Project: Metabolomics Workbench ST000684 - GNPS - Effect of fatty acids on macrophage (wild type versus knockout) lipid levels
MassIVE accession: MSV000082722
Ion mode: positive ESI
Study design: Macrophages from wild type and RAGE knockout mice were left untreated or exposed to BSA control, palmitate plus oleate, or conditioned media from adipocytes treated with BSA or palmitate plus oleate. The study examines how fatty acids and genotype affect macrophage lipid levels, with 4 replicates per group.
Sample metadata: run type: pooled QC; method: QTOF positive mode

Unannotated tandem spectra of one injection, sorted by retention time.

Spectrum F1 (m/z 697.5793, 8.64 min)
697.5781|1.00
582.5397|0.04
599.5076|0.04
59.0618|0.02
680.6253|0.02
370.3368|0.01
680.4329|0.01
221.0828|0.01
577.5111|0.01
512.2442|0.01
577.5330|0.01
638.1614|0.01
369.1268|0.01
680.6022|0.01
207.0282|0.01
369.1060|0.01
620.6336|0.01
580.5337|0.01
695.3547|0.01
581.5254|0.01
568.3035|0.01
295.1074|0.01

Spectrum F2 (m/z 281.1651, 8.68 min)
151.0279|1.00
150.0269|0.74
149.0228|0.55
281.1676|0.21
207.0899|0.17
206.0882|0.07
122.0330|0.05
121.0293|0.04
205.0831|0.04
123.0347|0.03
239.1406|0.01
65.0404|0.01

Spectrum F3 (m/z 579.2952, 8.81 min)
301.1415|1.00
579.2910|0.19

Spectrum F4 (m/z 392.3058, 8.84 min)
149.0234|1.00
150.0265|0.48
167.0340|0.13
280.1653|0.07
168.0374|0.07
279.1636|0.04
71.0873|0.03
121.0301|0.02
113.1328|0.02
262.1525|0.02
57.0737|0.02
261.1467|0.01

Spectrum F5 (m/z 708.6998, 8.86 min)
708.6978|1.00
59.0633|0.26
632.6326|0.12
264.2689|0.03
650.6477|0.03
706.4354|0.01
614.6169|0.01
409.3279|0.01
282.2808|0.01

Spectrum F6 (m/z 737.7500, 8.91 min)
737.7514|1.00
88.1132|0.29
632.6357|0.21
650.6437|0.09
264.2687|0.04
720.5160|0.03
702.5729|0.03
614.6209|0.01
579.5299|0.01
720.5833|0.01
282.2830|0.01
720.7169|0.01
735.3994|0.01
252.2661|0.01

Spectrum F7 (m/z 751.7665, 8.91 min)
751.7654|1.00
102.1286|0.30
632.6398|0.18
650.6509|0.09
88.1136|0.07
711.3797|0.05
264.2698|0.04
614.6329|0.03
432.3472|0.02
101.1084|0.02
710.3658|0.02
361.2771|0.02
710.3885|0.02
634.6411|0.02
634.6624|0.01
118.1222|0.01
652.6401|0.01
391.2687|0.01
362.2762|0.01
388.3061|0.01
633.6359|0.01
610.5229|0.01

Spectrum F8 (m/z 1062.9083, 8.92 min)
672.6274|1.00
1062.9043|0.55
413.2648|0.10
673.6286|0.01

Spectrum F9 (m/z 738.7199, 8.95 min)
88.1132|1.00
633.6414|0.53
721.5256|0.34
632.6387|0.29
656.6381|0.26
650.6425|0.20
703.5927|0.19
623.5080|0.19
89.1164|0.16
264.2676|0.15
721.6600|0.13
651.6373|0.11
694.6045|0.10
615.6247|0.09
671.6650|0.09
651.6647|0.09
685.5773|0.07
703.6785|0.07
672.6292|0.07
580.5511|0.07
361.2752|0.06
435.2734|0.05

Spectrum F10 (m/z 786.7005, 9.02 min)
786.6967|1.00
184.0727|0.23
88.1127|0.10
601.5187|0.08
784.1213|0.03
699.5822|0.03
579.5219|0.02
208.0081|0.01
784.1461|0.01
671.4901|0.01
207.9909|0.01
699.5219|0.01
396.3072|0.01

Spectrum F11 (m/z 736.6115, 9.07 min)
701.5772|1.00
431.2826|0.30
551.5022|0.28
179.0007|0.16
719.5174|0.14
184.0705|0.12
719.5707|0.10
683.5781|0.10
683.5532|0.07
701.7064|0.06
635.6600|0.05
685.5443|0.05
433.2654|0.05
194.9972|0.05
88.1138|0.04
719.6034|0.04
449.2877|0.04
719.7084|0.04
649.6598|0.04
683.6965|0.03
669.6453|0.03
621.4831|0.03

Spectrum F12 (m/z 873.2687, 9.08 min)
873.2682|1.00
786.6033|0.07
184.0729|0.07
59.0620|0.05
856.7011|0.04
856.7601|0.04
688.6232|0.04
856.5312|0.04
815.6638|0.03
688.6577|0.03
605.5477|0.03
855.7034|0.02
268.9757|0.01
813.5259|0.01
813.4843|0.01
687.6523|0.01
687.6245|0.01
855.7529|0.01
574.4658|0.01
552.5267|0.01
550.4868|0.01
856.6326|0.01

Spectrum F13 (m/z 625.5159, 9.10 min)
625.5197|1.00
590.5991|0.06
608.6147|0.06
608.6002|0.05
607.6198|0.05
269.3068|0.04
369.3454|0.03
607.6577|0.03
268.3045|0.03
263.2351|0.03
339.2874|0.02
338.2760|0.02
607.5660|0.02
608.5474|0.02
606.6513|0.02
576.5679|0.02
175.1495|0.02
608.5039|0.01
271.3133|0.01
163.1523|0.01
270.2983|0.01
590.6351|0.01

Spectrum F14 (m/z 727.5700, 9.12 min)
727.5698|1.00
255.2138|0.05
583.4592|0.05
586.5347|0.03
710.5034|0.03
709.6808|0.03
686.4312|0.02
449.3515|0.02
668.4684|0.02
710.6931|0.02
669.4824|0.02
629.5291|0.01
257.2353|0.01
337.1180|0.01
449.3831|0.01
612.5635|0.01
199.1520|0.01
544.5140|0.01
59.0621|0.01
629.5598|0.01
363.2791|0.01
364.2900|0.01

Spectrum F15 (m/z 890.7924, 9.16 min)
855.7449|1.00
573.4864|0.35
601.5214|0.21
575.5041|0.17
837.7352|0.08
599.5036|0.07
603.5309|0.05
577.5200|0.04
872.7715|0.02
873.7501|0.02
339.2893|0.02
261.2192|0.01
263.2361|0.01

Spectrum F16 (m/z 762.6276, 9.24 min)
680.6213|1.00
762.6185|0.59
577.5153|0.16
702.6038|0.06
343.2585|0.02
184.0726|0.02
491.4077|0.01

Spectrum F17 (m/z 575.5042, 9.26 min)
575.5054|1.00
279.1597|0.21
280.1628|0.21
149.0233|0.17
205.0854|0.10
150.0267|0.06
206.0893|0.06
296.1812|0.01
297.1894|0.01
237.2215|0.01
265.2530|0.01
135.1163|0.01
95.0863|0.01
573.6675|0.01
121.1012|0.01

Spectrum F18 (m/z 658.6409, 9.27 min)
658.6476|1.00
640.6293|0.70
360.3513|0.11

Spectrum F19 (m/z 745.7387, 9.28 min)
604.5408|1.00
88.1129|0.70
630.5519|0.42
647.4929|0.25
605.5495|0.19
685.4464|0.15
679.6211|0.14
575.5117|0.12
184.0725|0.11
601.5157|0.10
727.5973|0.09
685.6068|0.08
398.3609|0.07
685.4029|0.06
728.5478|0.06
603.5231|0.06
713.6581|0.05
671.6616|0.05
88.0785|0.05
727.7192|0.05
727.6848|0.04
727.7534|0.04

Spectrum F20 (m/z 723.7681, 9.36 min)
723.7678|1.00
663.4576|0.58
688.6398|0.48
88.1131|0.25
625.5181|0.21
705.6963|0.16
706.6763|0.13
706.4925|0.13
426.4050|0.11
608.5653|0.10
551.3290|0.10
603.5371|0.10
495.2635|0.10
687.6849|0.09
607.3903|0.09
337.2751|0.08
664.4628|0.07
338.2804|0.06
361.2776|0.06
674.6617|0.05
425.4058|0.05
59.0620|0.04

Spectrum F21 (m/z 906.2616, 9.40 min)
906.2594|1.00
429.0899|0.16
355.0703|0.10
341.0187|0.04
281.0517|0.04
221.0851|0.03
889.2399|0.02
295.1045|0.02
503.1064|0.02
267.0017|0.01
415.0350|0.01
207.0324|0.01
369.1205|0.01
871.7752|0.01
605.4777|0.01
579.5277|0.01

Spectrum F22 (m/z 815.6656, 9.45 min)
815.6707|1.00
798.6398|0.42
197.0811|0.25
198.0848|0.16
199.0863|0.07
780.6325|0.05
237.1115|0.02
149.1322|0.02
184.0736|0.02
630.5579|0.02
238.1156|0.02
797.6453|0.02
200.0887|0.01
163.1472|0.01
135.1168|0.01
716.5662|0.01
602.5627|0.01
177.1616|0.01
150.1354|0.01
264.1309|0.01
239.1157|0.01
123.1169|0.01

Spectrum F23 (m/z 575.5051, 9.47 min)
575.5040|1.00
279.1601|0.28
280.1628|0.25
149.0240|0.24
205.0849|0.14
206.0898|0.08
150.0274|0.07
197.0846|0.04
557.5581|0.01
121.1052|0.01
297.2459|0.01
123.1201|0.01
573.6649|0.01
493.3390|0.01
296.1805|0.01
265.2532|0.01
239.2314|0.01
237.2320|0.01
501.4619|0.01
149.1345|0.01
102.1318|0.01
81.0699|0.01

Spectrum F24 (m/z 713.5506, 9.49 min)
713.5457|1.00
197.0801|0.13
496.4424|0.04
439.3789|0.04
440.3870|0.03
495.4438|0.03
412.3491|0.03
468.4083|0.02
440.3696|0.02
681.5342|0.02
552.5178|0.02
467.4031|0.02
631.4797|0.01
617.4503|0.01
685.5330|0.01
577.4280|0.01
237.1085|0.01
580.5268|0.01
580.5431|0.01
467.4256|0.01
467.3463|0.01
149.1373|0.01

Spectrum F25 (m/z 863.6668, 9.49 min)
863.6710|1.00
846.7271|0.19
590.4899|0.11
69.0468|0.11
578.5224|0.06
589.4871|0.05
563.4680|0.05
550.4939|0.05
591.5022|0.04
549.4959|0.04
564.4783|0.03
564.4603|0.03
592.5102|0.03
577.5165|0.02
563.5013|0.02
828.7408|0.02
618.5219|0.02
786.6773|0.02
576.5207|0.02
207.9966|0.01
776.5136|0.01
828.7117|0.01

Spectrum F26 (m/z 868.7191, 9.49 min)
577.5195|1.00
551.5026|0.70
851.7707|0.24
833.7610|0.20
683.5929|0.18
578.5266|0.05
74.0987|0.04
579.5218|0.03
595.5395|0.02
803.5238|0.02
803.4878|0.02
313.2741|0.01
594.5305|0.01
810.6074|0.01
595.5163|0.01
579.5447|0.01
808.6260|0.01
565.5219|0.01
553.5009|0.01
705.6715|0.01

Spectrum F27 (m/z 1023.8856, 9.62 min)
1023.8882|1.00
184.0730|0.13
59.0631|0.03
769.6549|0.01
767.6388|0.01
741.6330|0.01
1020.6409|0.01

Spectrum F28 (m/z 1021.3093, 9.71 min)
1021.3057|1.00
59.0629|0.02

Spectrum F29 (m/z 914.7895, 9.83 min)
914.7907|1.00
577.5170|0.20
879.7346|0.03
547.4821|0.02
879.7828|0.02
641.5238|0.01
851.7421|0.01
897.8120|0.01
897.7413|0.01
551.5080|0.01
285.2254|0.01
615.4756|0.01
550.5373|0.01
313.2651|0.01
88.1130|0.01
798.6700|0.01
896.8049|0.01
897.7632|0.01
897.7020|0.01
610.8522|0.01
867.5870|0.01
597.4846|0.01

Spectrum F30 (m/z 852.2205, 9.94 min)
852.2305|1.00
547.7692|0.30
817.6558|0.28
801.6425|0.25
611.8807|0.24
579.5208|0.21
551.5115|0.19
578.5281|0.18
817.6813|0.18
548.7642|0.17
577.5201|0.15
612.8792|0.14
549.7770|0.13
549.3502|0.10
835.7354|0.10
550.7826|0.08
801.5931|0.08
548.7889|0.08
653.5610|0.07
553.4973|0.07
835.7027|0.06
552.5206|0.06

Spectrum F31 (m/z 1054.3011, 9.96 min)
1054.3030|1.00
355.0709|0.12
429.0877|0.08
503.1069|0.06
281.0505|0.05
221.0845|0.03
341.0178|0.02
577.1294|0.02
415.0336|0.02
184.0737|0.02
295.1018|0.01
1037.2828|0.01
1037.2495|0.01
369.1225|0.01
207.0260|0.01
266.9966|0.01

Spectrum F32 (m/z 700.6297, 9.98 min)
683.6008|1.00
700.6264|0.52
413.3101|0.29
143.0146|0.13
580.5353|0.07
602.5209|0.06
115.0218|0.02
161.0288|0.02
602.4864|0.02
431.3118|0.01
264.2725|0.01

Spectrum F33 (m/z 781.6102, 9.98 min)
781.6152|1.00
508.4586|0.74
536.4752|0.65
510.4626|0.60
522.4610|0.45
538.4979|0.40
535.4767|0.29
523.4742|0.26
521.4561|0.25
509.4618|0.25
507.4436|0.17
746.6330|0.16
550.4880|0.13
537.4930|0.13
524.4693|0.13
536.5299|0.10
508.5072|0.10
763.7610|0.10
564.5067|0.09
549.4903|0.09
552.5018|0.08
524.4891|0.07

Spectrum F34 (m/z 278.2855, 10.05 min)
149.0234|1.00
205.0862|0.15
158.0124|0.09
98.9754|0.04
121.0283|0.03
218.0701|0.01

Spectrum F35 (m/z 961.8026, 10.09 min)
961.8078|1.00
901.6841|0.36
876.7126|0.15
926.7962|0.06
944.8143|0.05
903.7316|0.04
902.6896|0.03
59.0630|0.02
549.4938|0.02
902.6547|0.01
810.7509|0.01
841.6673|0.01
621.5122|0.01
547.4827|0.01
827.7214|0.01
958.7508|0.01
625.5115|0.01
903.7810|0.01

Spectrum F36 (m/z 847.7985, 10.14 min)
576.5075|1.00
575.5050|0.66
548.4772|0.64
547.4742|0.41
574.4938|0.35
550.4930|0.33
830.7336|0.20
549.4896|0.19
573.4902|0.17
602.5247|0.08
604.5414|0.05
578.5233|0.03
601.5209|0.03
812.7210|0.03
237.2221|0.03
577.5132|0.03
845.0524|0.03
311.2587|0.02
603.5354|0.02
339.2919|0.01
265.2531|0.01
238.2252|0.01

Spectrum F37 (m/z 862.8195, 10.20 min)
591.5284|1.00
563.4966|0.85
562.4925|0.77
577.5121|0.75
576.5068|0.71
590.5244|0.69
589.5287|0.37
845.7573|0.27
573.4893|0.27
575.5070|0.24
561.4916|0.21
565.5407|0.21
593.5775|0.14
567.5572|0.12
605.5406|0.08
551.5038|0.05
604.5421|0.05
549.4828|0.05
548.4822|0.05
59.0620|0.04
564.5131|0.04
827.7411|0.04

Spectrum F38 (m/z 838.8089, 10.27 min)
838.8085|1.00
549.4900|0.68
565.5438|0.52
567.5591|0.51
539.5278|0.39
593.5751|0.37
550.4936|0.09
551.5016|0.07
564.5402|0.04
538.5230|0.03
579.5247|0.03
566.5525|0.03
821.7844|0.03
836.1288|0.01
592.5692|0.01
59.0631|0.01
255.2909|0.01
537.5208|0.01
653.5519|0.01
563.5395|0.01

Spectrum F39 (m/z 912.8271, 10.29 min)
912.8307|1.00
567.5574|0.21
877.8081|0.15
639.5582|0.12
827.7093|0.12
895.8147|0.09
623.5068|0.06
638.5791|0.04
578.5197|0.04
613.5655|0.04
653.5587|0.03
608.8567|0.03
579.5241|0.03
565.5463|0.03
652.5590|0.02
609.8690|0.02
612.5695|0.02
625.5285|0.02
538.5222|0.02
612.8852|0.02
564.5383|0.02
577.5225|0.02

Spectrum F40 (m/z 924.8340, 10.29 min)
625.5198|1.00
907.7770|0.88
577.5200|0.87
651.5356|0.81
578.5250|0.67
579.5275|0.59
653.5522|0.39
575.5052|0.34
313.2559|0.18
624.5093|0.18
650.5258|0.16
549.4893|0.08
311.2401|0.07
339.2904|0.06
315.2679|0.06
623.5068|0.06
312.2380|0.05
889.7673|0.05
921.8391|0.05
295.2422|0.05
649.5247|0.05
627.5345|0.04

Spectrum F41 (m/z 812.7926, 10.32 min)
812.7823|1.00
539.5253|0.37
567.5544|0.36
523.4690|0.34
627.5317|0.04
524.4788|0.03
538.5152|0.03
552.5042|0.02
538.4899|0.02
553.5104|0.02
556.4926|0.01
550.4885|0.01
566.5344|0.01
578.5372|0.01
537.5115|0.01
525.4789|0.01
549.4870|0.01
566.5713|0.01
184.0732|0.01
551.5171|0.01
211.2041|0.01
628.5280|0.01

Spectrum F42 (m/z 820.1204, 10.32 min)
549.4913|1.00
547.4787|0.77
575.5087|0.27
577.5200|0.22
733.5474|0.14
521.4553|0.12
521.4838|0.12
551.4998|0.11
563.5590|0.10
785.6437|0.10
548.4983|0.09
802.7800|0.07
785.7921|0.07
771.7584|0.07
761.6169|0.07
575.5250|0.06
566.5735|0.06
551.5197|0.06
803.7392|0.05
548.5258|0.04
523.4646|0.04
634.5584|0.02

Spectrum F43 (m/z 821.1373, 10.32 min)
549.4868|1.00
551.5035|0.43
550.4876|0.42
523.4740|0.25
577.5183|0.22
547.4753|0.21
548.4644|0.20
734.5683|0.12
521.4602|0.11
567.5415|0.09
578.5272|0.09
593.5626|0.08
567.5707|0.08
565.5255|0.07
564.5297|0.07
803.7952|0.07
538.5115|0.07
772.7802|0.07
819.1458|0.05
754.7749|0.05
576.4988|0.05
563.4987|0.05

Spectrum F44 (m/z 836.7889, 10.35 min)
836.7820|1.00
563.5110|0.45
537.5020|0.34
577.5209|0.29
565.5202|0.25
549.4896|0.24
591.5375|0.04
551.5071|0.02
651.5345|0.01
578.5253|0.01
819.7591|0.01
536.5179|0.01
562.5278|0.01
239.2391|0.01
550.4850|0.01
265.2484|0.01
535.4833|0.01
834.0935|0.01

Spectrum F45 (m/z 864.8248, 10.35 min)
864.8208|1.00
593.5743|0.48
575.5052|0.46
565.5427|0.45
591.5597|0.21
567.5590|0.15
577.5200|0.08
576.5089|0.05
847.7952|0.04
564.5380|0.03
592.5699|0.03
59.0628|0.01
329.3286|0.01
590.5553|0.01
605.5418|0.01
578.5233|0.01
265.2550|0.01
255.2903|0.01
862.0558|0.01
237.2213|0.01
339.2907|0.01
829.7939|0.01

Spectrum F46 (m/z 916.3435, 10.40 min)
916.3397|1.00
611.8793|0.71
612.8860|0.70
613.8922|0.39
610.8738|0.10
614.8956|0.05
59.0631|0.01
913.4127|0.01

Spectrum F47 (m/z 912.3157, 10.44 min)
912.3163|1.00
591.5367|0.63
895.7729|0.43
565.5203|0.40
625.5209|0.39
639.5361|0.38
609.8684|0.25
608.8615|0.24
607.8546|0.20
613.5194|0.17
610.8710|0.17
611.5033|0.13
611.8781|0.12
313.2536|0.09
653.5532|0.09
287.2374|0.09
627.5365|0.08
612.8860|0.07
563.5051|0.05
203.1798|0.04
269.2271|0.04
327.2883|0.04

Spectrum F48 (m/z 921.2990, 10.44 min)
921.3035|1.00
615.8972|0.11
616.9019|0.10
614.8900|0.06
102.1283|0.01
613.8892|0.01
612.8839|0.01
613.9150|0.01

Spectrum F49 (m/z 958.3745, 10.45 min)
958.3732|1.00
611.5402|0.36
941.7936|0.18
88.1140|0.06
699.5266|0.05
59.0630|0.04
637.5425|0.04
609.5257|0.03
102.1274|0.03
699.5508|0.02
701.5313|0.02
941.9333|0.02
637.5679|0.02
700.5408|0.02
577.5343|0.02
611.8807|0.01
627.5262|0.01

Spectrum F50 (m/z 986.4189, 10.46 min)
986.4178|1.00
88.1130|0.16
969.8332|0.12
102.1290|0.09
904.7592|0.07
868.7332|0.06
868.7894|0.06
638.5613|0.05
969.6645|0.05
103.0904|0.04
841.7149|0.04
829.7394|0.04
639.5729|0.03
104.0694|0.03
969.9963|0.03
603.5510|0.03
639.5516|0.03
969.7833|0.02
704.6027|0.02
116.1423|0.02
917.7797|0.02
907.8227|0.02

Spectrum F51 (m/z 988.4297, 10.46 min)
906.7606|1.00
988.4318|0.82
930.7551|0.14
88.1145|0.10
830.7200|0.07
971.8474|0.06
907.5238|0.05
905.7739|0.04
639.5856|0.04
701.5956|0.04
971.8853|0.04
905.7393|0.03
715.6255|0.03
689.6007|0.03
903.7692|0.02
577.4970|0.02
577.5411|0.02
953.8344|0.02
715.6494|0.02
729.6287|0.02
573.4771|0.02
102.0918|0.02

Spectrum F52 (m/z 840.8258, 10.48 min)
567.5579|1.00
840.8223|0.79
551.5046|0.60
552.5067|0.07
566.5550|0.06
239.2365|0.02
568.5633|0.01

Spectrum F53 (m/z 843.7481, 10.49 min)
843.7451|1.00
554.5143|0.21
569.5624|0.20
568.5591|0.17
570.5598|0.08
600.5173|0.06
567.5692|0.04
586.4804|0.04
552.5071|0.03
600.4939|0.03
567.5423|0.03
570.5900|0.03
585.4819|0.03
568.5914|0.03
586.5012|0.02
524.4804|0.02
255.2887|0.02
599.5096|0.02
658.5786|0.02
553.5036|0.01
555.5167|0.01
841.0581|0.01

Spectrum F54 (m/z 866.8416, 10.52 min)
567.5575|1.00
593.5732|0.96
577.5192|0.94
866.8394|0.80
578.5250|0.18
566.5560|0.09
592.5726|0.08
849.8142|0.05
265.2529|0.03
255.2914|0.02
239.2379|0.02
864.0754|0.02
313.2737|0.01
329.3271|0.01

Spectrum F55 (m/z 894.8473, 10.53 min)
894.8560|1.00
594.5775|0.29
605.5419|0.23
595.5793|0.20
593.5732|0.13
88.1133|0.09
578.5212|0.03
577.5190|0.02
604.5385|0.02
552.5073|0.02
551.4997|0.01
603.5385|0.01
549.5160|0.01
834.7669|0.01
877.8416|0.01
606.5401|0.01
59.0631|0.01
621.5939|0.01

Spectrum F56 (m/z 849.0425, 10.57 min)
577.5231|1.00
575.5027|0.81
549.4879|0.63
551.5111|0.18
550.4963|0.15
578.5306|0.12
576.5135|0.12
551.4895|0.10
567.5624|0.06
603.5278|0.06
831.7583|0.05
831.8055|0.05
831.7316|0.04
593.5683|0.04
592.5914|0.04
265.2564|0.03
576.5632|0.03
552.4981|0.03
579.5630|0.02
813.8490|0.02
664.6115|0.02
593.5513|0.02

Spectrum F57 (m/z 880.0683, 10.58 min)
579.5245|1.00
580.5276|0.87
578.5222|0.66
605.5404|0.57
606.5441|0.54
604.5381|0.30
577.5182|0.18
862.7848|0.09
603.5348|0.06
581.5308|0.06
607.5484|0.04
266.2556|0.02
265.2513|0.02
876.9988|0.02

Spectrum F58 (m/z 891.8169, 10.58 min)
592.5689|1.00
603.5351|0.55
593.5724|0.16
59.0632|0.06
604.5366|0.05
591.5591|0.05
874.8276|0.04
265.2521|0.01

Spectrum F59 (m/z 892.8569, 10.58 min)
593.5713|1.00
892.8520|0.85
603.5342|0.61
592.5687|0.09
604.5396|0.08
875.8300|0.05
265.2517|0.03
889.9921|0.01
59.0625|0.01
619.5874|0.01
594.5773|0.01
339.2903|0.01

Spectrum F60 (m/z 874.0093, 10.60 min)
575.5016|1.00
603.5353|0.49
601.5102|0.38
577.5198|0.35
616.5753|0.30
551.4993|0.26
552.5049|0.25
689.6379|0.25
615.5420|0.19
856.7996|0.12
599.5068|0.12
616.5454|0.12
591.5425|0.11
856.7419|0.10
551.5502|0.09
549.4406|0.08
600.5230|0.08
525.5206|0.08
600.4965|0.08
576.5126|0.08
602.5172|0.08
552.5309|0.06

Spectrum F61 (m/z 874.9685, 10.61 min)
575.4996|1.00
603.5351|0.47
577.5222|0.33
601.5190|0.19
551.4973|0.09
576.5136|0.06
857.7755|0.05
602.5226|0.04
857.8716|0.04
857.9019|0.03
592.5743|0.03
857.7443|0.03
525.5414|0.02
604.5515|0.02
313.2755|0.02
265.2501|0.02
787.5945|0.02
617.5750|0.02
591.5386|0.02
689.6765|0.02
858.7502|0.02
600.5035|0.01

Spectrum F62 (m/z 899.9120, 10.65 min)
552.5749|1.00
882.8256|0.58
579.5343|0.56
553.5734|0.45
611.5336|0.31
626.5175|0.28
627.5318|0.22
881.7598|0.20
599.5075|0.19
626.5797|0.18
578.5284|0.17
554.5820|0.16
578.5842|0.16
625.5384|0.16
814.7218|0.13
882.7770|0.13
883.7869|0.13
641.5623|0.13
59.0628|0.12
603.5409|0.12
642.5726|0.11
864.8539|0.11

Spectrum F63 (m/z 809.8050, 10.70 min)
536.5123|1.00
538.5280|0.63
535.5081|0.49
537.5238|0.32
564.5436|0.29
792.7549|0.25
550.4911|0.22
510.4968|0.19
509.4909|0.12
563.5386|0.11
549.4869|0.11
552.5089|0.03
524.4756|0.03
578.5241|0.02
523.4760|0.02
551.5022|0.01
